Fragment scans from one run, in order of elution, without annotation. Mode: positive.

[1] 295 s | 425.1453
MZ: 174.992; 202.097; 206.992; 214.012; 219.989; 224.067; 225.070; 227.005; 242.079; 243.085; 249.051; 249.120; 251.128; 266.099; 316.146; 320.143; 331.212; 344.114; 368.124; 394.157; 406.316; 423.221
intensity: 8; 10; 10; 9; 11; 100; 15; 9; 25; 8; 8; 8; 9; 10; 10; 8; 7; 8; 8; 9; 10; 8

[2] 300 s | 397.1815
MZ: 116.992; 128.986; 154.040; 157.003; 169.020; 173.052; 187.037; 192.018; 195.074; 202.057; 217.945; 225.117; 226.103; 238.017; 280.092; 311.136; 311.183; 312.149; 317.960; 365.818; 395.236; 397.181
intensity: 14; 11; 15; 13; 16; 12; 12; 14; 11; 14; 13; 12; 12; 11; 11; 14; 13; 12; 13; 11; 13; 100

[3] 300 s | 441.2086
MZ: 111.088; 113.060; 158.960; 159.113; 177.985; 201.119; 209.085; 224.943; 232.990; 235.065; 248.064; 265.100; 268.905; 272.086; 321.166; 330.405; 355.167; 377.194; 393.205; 411.140; 411.213; 441.208
intensity: 8; 13; 7; 7; 6; 7; 7; 7; 8; 6; 12; 10; 7; 9; 7; 8; 16; 8; 16; 6; 7; 100

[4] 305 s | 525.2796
MZ: 93.072; 134.999; 185.047; 217.077; 234.920; 241.168; 280.089; 298.157; 304.101; 313.107; 319.150; 357.164; 359.251; 362.082; 366.926; 376.225; 377.295; 382.268; 439.018; 458.312; 496.270; 525.284
intensity: 17; 12; 10; 11; 11; 12; 12; 15; 13; 11; 10; 10; 10; 12; 16; 11; 12; 10; 10; 11; 10; 100

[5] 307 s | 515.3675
MZ: 115.035; 172.955; 173.080; 187.110; 197.192; 209.154; 219.016; 220.935; 262.923; 273.049; 315.120; 317.212; 332.727; 341.240; 385.203; 409.656; 411.112; 464.240; 513.021; 513.178; 513.354; 515.369
intensity: 6; 6; 6; 8; 6; 5; 7; 6; 6; 8; 5; 6; 8; 6; 6; 7; 6; 5; 7; 8; 36; 100

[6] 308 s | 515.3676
MZ: 146.064; 204.122; 227.136; 243.954; 272.115; 275.091; 285.930; 322.211; 347.114; 354.869; 369.339; 401.045; 402.202; 408.139; 413.204; 463.262; 471.113; 478.838; 512.314; 513.265; 513.362; 515.374
intensity: 8; 8; 9; 10; 9; 12; 8; 9; 17; 9; 12; 10; 9; 8; 9; 8; 12; 10; 8; 9; 30; 100

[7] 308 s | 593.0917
MZ: 135.003; 163.070; 221.053; 260.990; 265.051; 299.106; 342.885; 350.072; 367.074; 367.170; 367.960; 368.074; 385.099; 391.698; 438.842; 463.112; 525.292; 553.297; 573.262; 575.093; 591.096; 591.249
intensity: 14; 10; 11; 10; 11; 12; 10; 13; 100; 11; 10; 35; 10; 11; 11; 10; 11; 11; 12; 11; 15; 15

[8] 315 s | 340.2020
MZ: 100.992; 101.022; 106.073; 119.085; 130.084; 153.019; 165.958; 169.100; 172.999; 185.042; 190.177; 190.999; 193.048; 203.108; 227.128; 228.895; 241.104; 254.105; 267.123; 269.013; 284.164; 313.047
intensity: 13; 17; 16; 15; 100; 13; 15; 16; 11; 18; 12; 15; 20; 14; 12; 15; 13; 19; 12; 19; 21; 15

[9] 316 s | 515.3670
MZ: 143.090; 153.063; 187.162; 191.098; 207.087; 210.116; 212.019; 214.918; 221.044; 224.067; 327.099; 341.865; 346.251; 347.251; 354.896; 355.890; 406.850; 454.247; 456.381; 497.371; 513.356; 515.370
intensity: 22; 16; 17; 33; 19; 17; 15; 21; 15; 17; 16; 20; 21; 34; 19; 16; 17; 17; 17; 18; 44; 100

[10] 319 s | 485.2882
MZ: 107.087; 133.066; 137.060; 137.084; 145.099; 147.118; 149.016; 149.094; 161.064; 163.073; 175.075; 175.121; 187.147; 189.090; 194.936; 203.106; 204.109; 231.174; 245.206; 254.127; 262.922; 407.249
intensity: 18; 22; 87; 21; 17; 46; 17; 45; 18; 66; 33; 19; 26; 36; 18; 100; 27; 34; 23; 18; 18; 28

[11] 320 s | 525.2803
MZ: 99.083; 160.098; 165.092; 173.130; 193.112; 203.176; 245.110; 253.100; 257.109; 258.240; 267.173; 289.215; 317.212; 370.228; 392.172; 425.013; 448.253; 461.099; 465.264; 467.254; 473.147; 525.280
intensity: 13; 13; 14; 13; 12; 14; 13; 16; 13; 18; 14; 13; 13; 12; 13; 12; 13; 12; 42; 13; 16; 100

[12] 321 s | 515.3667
MZ: 158.965; 173.081; 187.157; 209.108; 225.804; 250.936; 262.924; 286.878; 329.241; 330.248; 331.256; 345.234; 347.261; 375.240; 384.220; 406.168; 431.315; 432.306; 449.311; 452.955; 459.220; 515.372
intensity: 20; 19; 21; 25; 14; 16; 15; 15; 19; 21; 17; 14; 23; 15; 14; 14; 25; 20; 14; 14; 14; 100

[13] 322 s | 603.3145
MZ: 137.058; 157.100; 161.091; 163.075; 175.079; 197.140; 201.127; 203.105; 214.135; 219.136; 229.120; 243.143; 247.171; 267.170; 279.163; 293.158; 311.192; 336.193; 387.226; 405.243; 423.251; 465.262
intensity: 83; 13; 18; 20; 17; 24; 29; 100; 15; 16; 15; 18; 14; 14; 13; 13; 14; 17; 14; 16; 21; 15

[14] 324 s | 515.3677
MZ: 155.104; 190.944; 191.104; 191.172; 209.114; 210.116; 283.014; 316.865; 329.242; 347.254; 349.261; 358.738; 375.246; 394.204; 431.309; 432.314; 467.754; 482.018; 496.350; 498.792; 513.360; 515.371
intensity: 5; 5; 5; 5; 8; 5; 5; 5; 19; 25; 5; 5; 5; 5; 16; 5; 5; 5; 6; 6; 14; 100

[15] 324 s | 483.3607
MZ: 125.039; 135.117; 137.058; 139.013; 139.076; 157.098; 161.067; 161.130; 166.939; 197.200; 198.208; 206.029; 243.178; 243.219; 255.083; 281.256; 282.261; 340.248; 347.177; 451.329; 452.337; 481.280
intensity: 15; 15; 20; 15; 17; 18; 16; 18; 15; 19; 15; 16; 16; 23; 17; 100; 40; 15; 15; 70; 22; 15

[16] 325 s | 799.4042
MZ: 135.112; 145.047; 152.149; 195.066; 223.058; 237.928; 274.066; 311.138; 311.222; 325.112; 383.237; 431.164; 509.292; 515.215; 524.157; 527.163; 529.189; 529.337; 589.095; 663.498; 796.250; 799.405
intensity: 7; 10; 7; 8; 8; 7; 7; 9; 8; 9; 12; 9; 7; 7; 7; 16; 8; 9; 8; 7; 10; 100

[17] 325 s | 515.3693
MZ: 130.964; 175.031; 209.122; 217.121; 246.192; 252.154; 260.188; 283.000; 304.951; 316.227; 319.101; 329.247; 331.255; 333.203; 347.255; 375.240; 376.260; 427.313; 431.326; 432.315; 513.358; 515.367
intensity: 8; 12; 15; 12; 8; 8; 9; 8; 9; 9; 8; 22; 9; 9; 11; 9; 12; 9; 19; 13; 23; 100

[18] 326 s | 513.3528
MZ: 116.068; 144.043; 159.118; 175.081; 215.064; 224.920; 242.168; 248.031; 251.059; 260.168; 272.126; 293.134; 310.085; 311.777; 329.242; 345.240; 347.260; 383.066; 496.341; 499.290; 511.340; 513.352
intensity: 21; 25; 21; 24; 20; 24; 27; 20; 22; 23; 23; 23; 21; 20; 51; 36; 37; 23; 25; 21; 31; 100

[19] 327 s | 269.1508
MZ: 105.070; 118.071; 119.090; 128.063; 129.069; 141.070; 143.084; 145.062; 152.063; 153.068; 155.083; 157.063; 157.098; 165.069; 166.077; 167.085; 168.089; 178.077; 179.083; 181.101; 195.115; 209.128
intensity: 38; 19; 23; 36; 76; 83; 32; 23; 25; 20; 57; 19; 27; 67; 29; 100; 38; 33; 44; 61; 22; 43

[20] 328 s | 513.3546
MZ: 94.069; 110.097; 135.076; 219.137; 235.134; 249.153; 301.245; 327.194; 333.023; 342.264; 343.185; 345.245; 346.245; 347.249; 379.069; 388.120; 425.298; 456.257; 495.345; 497.363; 511.323; 513.355
intensity: 17; 19; 16; 21; 17; 22; 16; 21; 27; 19; 21; 25; 17; 16; 18; 21; 24; 17; 22; 17; 18; 100

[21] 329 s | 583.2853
MZ: 98.096; 107.969; 133.105; 158.967; 186.056; 232.134; 249.105; 348.303; 377.176; 391.042; 410.193; 412.385; 442.793; 446.238; 450.845; 463.246; 469.285; 478.021; 523.268; 524.268; 565.267; 583.290
intensity: 13; 11; 12; 12; 10; 14; 13; 11; 13; 12; 11; 13; 11; 10; 11; 14; 15; 12; 13; 17; 23; 100

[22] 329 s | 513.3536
MZ: 102.045; 107.051; 163.071; 200.953; 239.093; 277.182; 297.189; 316.150; 327.232; 329.245; 331.144; 342.205; 345.246; 347.261; 348.260; 406.662; 409.225; 438.223; 450.283; 472.169; 511.298; 513.354
intensity: 11; 14; 11; 14; 13; 11; 11; 12; 17; 18; 14; 12; 21; 18; 12; 12; 12; 13; 13; 11; 11; 100

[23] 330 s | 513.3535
MZ: 108.091; 111.043; 133.103; 151.083; 159.115; 177.121; 184.069; 205.116; 229.160; 260.159; 295.186; 326.834; 326.899; 345.237; 347.254; 354.938; 367.831; 371.156; 418.185; 425.303; 445.987; 513.357
intensity: 10; 9; 11; 9; 11; 9; 10; 9; 12; 9; 10; 9; 10; 17; 14; 9; 10; 12; 10; 13; 11; 100

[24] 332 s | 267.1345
MZ: 92.055; 103.057; 115.053; 116.057; 117.069; 127.057; 128.061; 139.054; 141.066; 152.060; 153.066; 155.082; 165.070; 166.073; 167.085; 178.074; 179.087; 185.096; 190.078; 191.085; 192.091; 205.097
intensity: 18; 31; 47; 24; 25; 18; 27; 19; 41; 42; 42; 23; 100; 57; 34; 63; 31; 28; 17; 53; 19; 29

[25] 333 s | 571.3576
MZ: 130.062; 159.962; 164.076; 168.044; 220.096; 245.016; 250.920; 282.903; 297.182; 307.146; 343.210; 345.174; 355.219; 373.009; 389.080; 511.328; 512.328; 514.344; 539.126; 545.717; 569.303; 571.361
intensity: 8; 10; 9; 8; 11; 9; 9; 9; 10; 8; 9; 8; 9; 10; 10; 8; 9; 10; 9; 11; 21; 100

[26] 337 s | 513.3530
MZ: 191.103; 207.095; 263.163; 280.259; 327.237; 329.248; 333.230; 345.241; 346.245; 347.174; 373.237; 374.238; 388.873; 409.243; 411.290; 429.297; 430.300; 431.307; 495.348; 495.407; 511.291; 513.355
intensity: 4; 4; 2; 2; 2; 3; 2; 39; 8; 2; 11; 4; 2; 2; 2; 19; 6; 3; 3; 2; 2; 100

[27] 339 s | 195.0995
MZ: 92.061; 93.033; 95.048; 96.052; 101.957; 111.049; 121.028; 121.065; 122.031; 129.068; 129.856; 139.034; 139.071; 149.059; 156.966; 167.075; 189.054
intensity: 17; 34; 55; 13; 14; 9; 100; 9; 25; 12; 11; 11; 7; 25; 14; 13; 9

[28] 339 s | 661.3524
MZ: 93.072; 185.047; 226.954; 233.084; 261.021; 289.229; 303.217; 305.081; 322.048; 326.129; 407.119; 437.197; 438.219; 457.158; 457.192; 475.075; 498.970; 542.334; 637.350; 654.323; 659.404; 661.355
intensity: 16; 15; 13; 18; 17; 18; 14; 14; 13; 13; 14; 24; 15; 14; 14; 14; 14; 14; 15; 16; 40; 100

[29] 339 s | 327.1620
MZ: 97.032; 107.085; 109.032; 110.028; 121.101; 127.037; 131.019; 145.053; 146.019; 158.995; 160.986; 161.026; 191.040; 200.043; 201.009; 219.017; 237.026; 248.157; 261.021; 268.260; 279.039; 281.040
intensity: 48; 41; 31; 21; 44; 29; 26; 35; 22; 100; 22; 54; 52; 61; 31; 36; 22; 22; 48; 30; 76; 25

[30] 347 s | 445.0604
MZ: 116.066; 136.121; 159.083; 167.024; 170.999; 185.040; 221.119; 241.147; 245.066; 292.916; 307.156; 311.163; 322.148; 330.105; 331.180; 347.094; 348.097; 355.287; 365.106; 366.105; 377.234; 379.208
intensity: 6; 7; 6; 5; 6; 21; 7; 7; 5; 6; 6; 5; 6; 6; 6; 49; 7; 6; 100; 14; 6; 7

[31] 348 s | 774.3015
MZ: 149.137; 261.031; 273.258; 321.049; 345.075; 443.041; 461.028; 462.039; 463.018; 479.038; 480.044; 497.048; 498.057; 499.045; 567.282; 733.284; 734.281; 739.292; 739.349; 751.288; 752.302; 752.314
intensity: 9; 17; 17; 10; 10; 10; 97; 11; 14; 100; 29; 52; 17; 16; 11; 42; 23; 18; 9; 39; 31; 20

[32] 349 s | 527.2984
MZ: 137.060; 163.073; 177.123; 185.133; 189.086; 203.104; 203.143; 204.107; 221.151; 226.163; 235.158; 240.117; 243.136; 245.145; 247.042; 255.133; 267.133; 271.171; 271.205; 281.229; 389.255; 408.261
intensity: 58; 13; 15; 15; 14; 100; 19; 21; 15; 12; 13; 12; 23; 21; 13; 16; 17; 14; 18; 13; 14; 19

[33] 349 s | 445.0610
MZ: 151.009; 167.026; 178.099; 187.140; 188.922; 196.963; 202.898; 203.061; 203.106; 217.164; 236.209; 245.056; 261.103; 264.064; 291.144; 325.123; 347.098; 359.262; 365.103; 366.107; 366.294; 426.351
intensity: 13; 14; 12; 14; 19; 15; 14; 13; 20; 13; 16; 14; 14; 14; 13; 13; 51; 13; 100; 36; 15; 14

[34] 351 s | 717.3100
MZ: 107.085; 127.112; 172.092; 173.077; 175.951; 185.037; 255.089; 273.263; 287.069; 291.123; 305.181; 347.095; 347.125; 365.102; 366.113; 381.200; 405.326; 424.844; 427.062; 637.353; 638.359; 641.632
intensity: 12; 12; 14; 29; 13; 11; 15; 11; 11; 13; 12; 32; 12; 100; 14; 16; 12; 12; 13; 70; 16; 12

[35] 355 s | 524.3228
MZ: 125.096; 131.049; 137.063; 144.139; 153.098; 163.147; 203.107; 209.134; 227.104; 250.148; 253.189; 281.169; 287.187; 301.216; 357.168; 358.174; 375.182; 389.241; 426.683; 450.653; 499.143; 515.716
intensity: 20; 21; 21; 22; 28; 40; 23; 20; 21; 26; 20; 20; 21; 22; 54; 21; 100; 25; 20; 20; 22; 19

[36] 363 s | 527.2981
MZ: 107.087; 109.101; 123.118; 133.099; 137.058; 138.066; 161.062; 163.074; 165.128; 175.149; 183.115; 189.087; 192.108; 215.104; 240.115; 243.138; 255.136; 257.153; 269.154; 271.177; 389.246; 407.253
intensity: 22; 35; 19; 63; 100; 27; 19; 29; 18; 18; 22; 35; 20; 20; 22; 30; 61; 24; 50; 21; 28; 22

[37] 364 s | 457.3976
MZ: 112.074; 114.051; 116.071; 117.080; 119.083; 127.077; 127.110; 145.099; 158.080; 159.082; 167.137; 193.048; 225.102; 334.320; 336.334; 354.330; 365.206; 380.313; 398.326; 399.327; 455.156; 457.400
intensity: 11; 10; 97; 10; 9; 12; 9; 9; 45; 10; 10; 14; 11; 14; 10; 10; 11; 58; 65; 21; 12; 100

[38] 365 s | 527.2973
MZ: 95.093; 121.101; 123.117; 133.100; 137.059; 159.116; 163.075; 189.089; 201.091; 215.109; 215.187; 227.103; 231.138; 231.211; 241.124; 255.141; 257.155; 269.151; 271.198; 379.265; 389.249; 407.259
intensity: 15; 22; 21; 21; 100; 17; 19; 28; 18; 19; 15; 14; 16; 13; 21; 17; 18; 19; 17; 14; 23; 21

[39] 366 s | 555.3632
MZ: 104.110; 158.963; 200.953; 236.173; 250.118; 285.105; 298.894; 300.127; 314.105; 320.194; 327.229; 333.165; 345.251; 363.315; 375.178; 387.252; 416.246; 471.310; 494.343; 495.335; 552.364; 555.370
intensity: 15; 7; 10; 8; 8; 8; 7; 7; 7; 8; 17; 8; 7; 8; 7; 47; 11; 20; 9; 21; 10; 100

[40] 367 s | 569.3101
MZ: 104.106; 121.101; 133.101; 137.059; 151.109; 161.056; 173.128; 175.078; 189.091; 203.105; 215.101; 227.178; 243.138; 255.136; 257.152; 267.135; 269.151; 295.165; 319.167; 389.251; 390.256; 407.255
intensity: 47; 48; 29; 57; 29; 47; 33; 41; 31; 88; 31; 30; 39; 87; 57; 68; 32; 30; 29; 53; 42; 100

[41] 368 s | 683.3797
MZ: 139.111; 147.118; 149.134; 165.164; 189.160; 191.176; 195.170; 209.199; 215.180; 231.212; 271.238; 275.224; 283.244; 313.249; 316.274; 331.267; 423.361; 424.358; 441.376; 515.234; 555.257; 573.264
intensity: 49; 35; 57; 43; 66; 40; 47; 34; 37; 37; 30; 30; 40; 63; 33; 31; 93; 100; 54; 33; 31; 30

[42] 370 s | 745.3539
MZ: 133.105; 142.939; 149.132; 193.158; 235.090; 243.936; 279.123; 297.017; 383.218; 423.354; 443.148; 479.261; 479.335; 482.409; 500.400; 501.408; 542.258; 549.281; 579.235; 626.941; 659.040; 745.359
intensity: 5; 5; 7; 6; 6; 5; 5; 6; 5; 5; 6; 5; 5; 7; 8; 8; 5; 5; 5; 5; 5; 100

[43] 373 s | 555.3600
MZ: 104.112; 120.958; 205.001; 233.089; 244.079; 255.318; 288.200; 289.153; 290.150; 307.166; 313.121; 327.232; 375.153; 387.255; 388.261; 412.291; 415.230; 441.131; 471.311; 496.326; 496.353; 555.366
intensity: 12; 10; 9; 9; 10; 10; 9; 32; 8; 29; 11; 8; 8; 15; 15; 9; 10; 9; 12; 9; 10; 100

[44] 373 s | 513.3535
MZ: 95.083; 205.115; 243.132; 243.946; 244.070; 307.190; 311.240; 315.799; 329.243; 345.238; 346.239; 346.899; 361.253; 371.232; 372.917; 373.236; 428.276; 429.290; 495.048; 496.297; 511.343; 513.354
intensity: 18; 17; 15; 15; 15; 15; 16; 21; 16; 44; 15; 16; 16; 30; 17; 15; 17; 22; 15; 15; 28; 100

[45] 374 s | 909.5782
MZ: 104.110; 117.072; 226.946; 289.154; 291.161; 305.000; 337.175; 460.304; 538.244; 577.230; 578.258; 617.183; 619.128; 643.420; 644.429; 645.435; 646.446; 671.452; 719.020; 764.798; 783.581; 799.984
intensity: 18; 13; 15; 16; 18; 13; 12; 13; 16; 14; 14; 12; 15; 100; 55; 21; 14; 13; 13; 16; 13; 13

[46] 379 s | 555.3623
MZ: 112.051; 137.056; 145.096; 159.115; 233.093; 249.147; 251.119; 284.990; 329.241; 357.140; 416.176; 468.129; 469.336; 495.344; 496.334; 498.361; 512.121; 512.252; 517.966; 523.270; 553.364; 555.366
intensity: 5; 5; 6; 5; 5; 7; 6; 5; 5; 5; 5; 5; 5; 10; 5; 7; 5; 5; 6; 5; 8; 100

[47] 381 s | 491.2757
MZ: 104.059; 127.073; 159.115; 167.121; 194.930; 220.941; 225.140; 239.946; 262.138; 275.273; 304.003; 319.670; 321.191; 339.184; 357.147; 359.164; 369.137; 379.142; 383.214; 437.206; 445.279; 491.276
intensity: 14; 15; 13; 13; 14; 15; 15; 14; 15; 22; 15; 18; 13; 19; 22; 14; 14; 15; 22; 15; 18; 100

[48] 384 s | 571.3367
MZ: 108.093; 199.076; 200.043; 213.122; 257.020; 282.968; 337.026; 358.144; 370.198; 370.907; 396.219; 410.907; 464.327; 467.300; 494.208; 551.335; 551.376; 552.341; 553.366; 554.353; 569.346; 571.339
intensity: 14; 11; 13; 11; 17; 11; 15; 13; 15; 12; 15; 12; 12; 11; 11; 26; 13; 22; 12; 11; 64; 100

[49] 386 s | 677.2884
MZ: 179.068; 349.210; 357.154; 429.241; 473.161; 489.272; 515.009; 549.011; 549.280; 549.362; 550.290; 551.289; 552.268; 565.051; 583.253; 609.304; 610.314; 611.312; 614.839; 633.960; 641.085; 675.428
intensity: 12; 16; 14; 13; 12; 23; 13; 12; 100; 12; 41; 16; 19; 13; 13; 57; 32; 15; 13; 13; 13; 13

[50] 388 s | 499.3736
MZ: 158.965; 162.092; 163.109; 189.128; 209.113; 210.123; 313.249; 316.112; 327.241; 329.244; 330.248; 331.253; 347.261; 348.261; 365.202; 371.141; 407.285; 481.355; 482.380; 495.213; 497.358; 499.379
intensity: 13; 12; 12; 9; 10; 11; 34; 10; 10; 16; 10; 10; 31; 21; 20; 10; 11; 15; 10; 11; 41; 100

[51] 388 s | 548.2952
MZ: 189.049; 194.112; 218.158; 229.073; 231.171; 235.137; 235.171; 263.131; 320.255; 326.899; 328.906; 345.142; 383.223; 454.330; 485.278; 506.195; 511.033; 513.073; 533.146; 545.390; 546.640; 548.291
intensity: 30; 35; 39; 34; 38; 34; 38; 43; 39; 30; 30; 36; 35; 31; 32; 32; 35; 39; 33; 32; 36; 100

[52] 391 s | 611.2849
MZ: 118.043; 173.131; 178.064; 180.065; 203.100; 242.159; 289.154; 311.250; 349.176; 371.171; 411.254; 429.241; 430.253; 494.265; 526.339; 549.282; 550.283; 551.262; 563.263; 565.289; 591.316; 611.286
intensity: 16; 17; 15; 15; 16; 18; 22; 17; 21; 16; 18; 18; 16; 18; 18; 45; 59; 16; 22; 19; 15; 100

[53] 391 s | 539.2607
MZ: 107.967; 135.122; 177.160; 200.953; 265.901; 272.014; 281.136; 284.194; 288.904; 299.107; 343.221; 357.902; 364.252; 394.161; 419.219; 420.328; 435.207; 465.215; 509.279; 511.271; 536.293; 539.266
intensity: 8; 10; 8; 9; 11; 12; 9; 9; 9; 9; 9; 8; 10; 9; 13; 14; 11; 11; 9; 9; 9; 100

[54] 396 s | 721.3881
MZ: 104.063; 200.950; 217.159; 222.951; 226.948; 307.204; 315.138; 336.941; 337.157; 368.347; 373.040; 373.198; 374.194; 403.165; 405.250; 427.235; 435.875; 482.359; 614.225; 677.370; 707.406; 721.389
intensity: 10; 10; 11; 11; 12; 9; 11; 12; 9; 9; 9; 100; 33; 11; 9; 12; 12; 9; 14; 10; 9; 61

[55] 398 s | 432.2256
MZ: 107.079; 151.149; 158.961; 173.051; 202.151; 203.103; 227.092; 229.073; 251.107; 299.134; 348.189; 363.180; 363.268; 364.198; 365.205; 367.186; 370.144; 396.254; 397.249; 429.307; 430.326; 432.227
intensity: 9; 8; 9; 9; 8; 7; 7; 7; 7; 8; 7; 8; 7; 14; 14; 7; 7; 11; 11; 14; 7; 100

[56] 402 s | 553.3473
MZ: 145.094; 158.959; 184.071; 188.925; 226.959; 252.239; 262.926; 284.213; 296.105; 305.132; 323.155; 326.182; 359.171; 364.190; 388.114; 401.097; 440.227; 493.327; 525.296; 551.264; 551.356; 553.348
intensity: 4; 6; 6; 6; 6; 5; 5; 5; 7; 4; 5; 5; 5; 6; 5; 6; 6; 5; 5; 5; 13; 100

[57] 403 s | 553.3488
MZ: 119.087; 164.076; 172.965; 173.093; 181.164; 196.121; 219.051; 261.129; 294.133; 297.206; 309.120; 311.162; 315.128; 373.189; 458.324; 493.332; 533.277; 537.528; 550.404; 551.268; 551.341; 553.351
intensity: 6; 8; 6; 6; 9; 7; 10; 7; 6; 8; 8; 6; 7; 6; 8; 36; 8; 7; 7; 6; 12; 100

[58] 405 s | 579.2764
MZ: 278.070; 293.137; 301.137; 309.115; 310.119; 311.135; 313.117; 315.131; 325.112; 327.127; 327.172; 328.129; 329.152; 577.238
intensity: 2; 7; 2; 100; 22; 5; 4; 6; 2; 30; 2; 6; 3; 3

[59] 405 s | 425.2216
MZ: 128.062; 129.068; 131.086; 141.068; 143.085; 145.100; 155.084; 157.099; 169.101; 170.108; 183.114; 209.129; 211.146; 212.149; 223.149; 255.099; 309.116; 310.118; 315.133; 327.125; 328.129; 423.255
intensity: 7; 10; 10; 11; 16; 9; 9; 10; 10; 8; 11; 7; 19; 6; 6; 7; 100; 13; 8; 45; 9; 7

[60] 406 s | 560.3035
MZ: 117.072; 121.061; 130.074; 133.098; 143.084; 155.085; 169.101; 173.068; 175.077; 209.132; 227.111; 271.170; 288.925; 293.152; 309.116; 310.115; 316.147; 327.126; 328.129; 393.108; 425.129; 558.348
intensity: 20; 12; 14; 12; 17; 16; 19; 12; 11; 12; 11; 66; 12; 27; 100; 43; 13; 47; 21; 13; 15; 16

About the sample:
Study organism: Scleractinia
Instrument: maXis
Preparation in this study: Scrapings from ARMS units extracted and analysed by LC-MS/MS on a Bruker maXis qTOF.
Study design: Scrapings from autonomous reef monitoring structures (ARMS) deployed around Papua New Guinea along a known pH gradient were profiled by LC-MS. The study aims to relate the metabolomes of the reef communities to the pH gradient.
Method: maXis qTOF LC-MS
Setting: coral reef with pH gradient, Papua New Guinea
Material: ARMS unit scrapings
Project: Papua New Guinea pH gradient ARMS
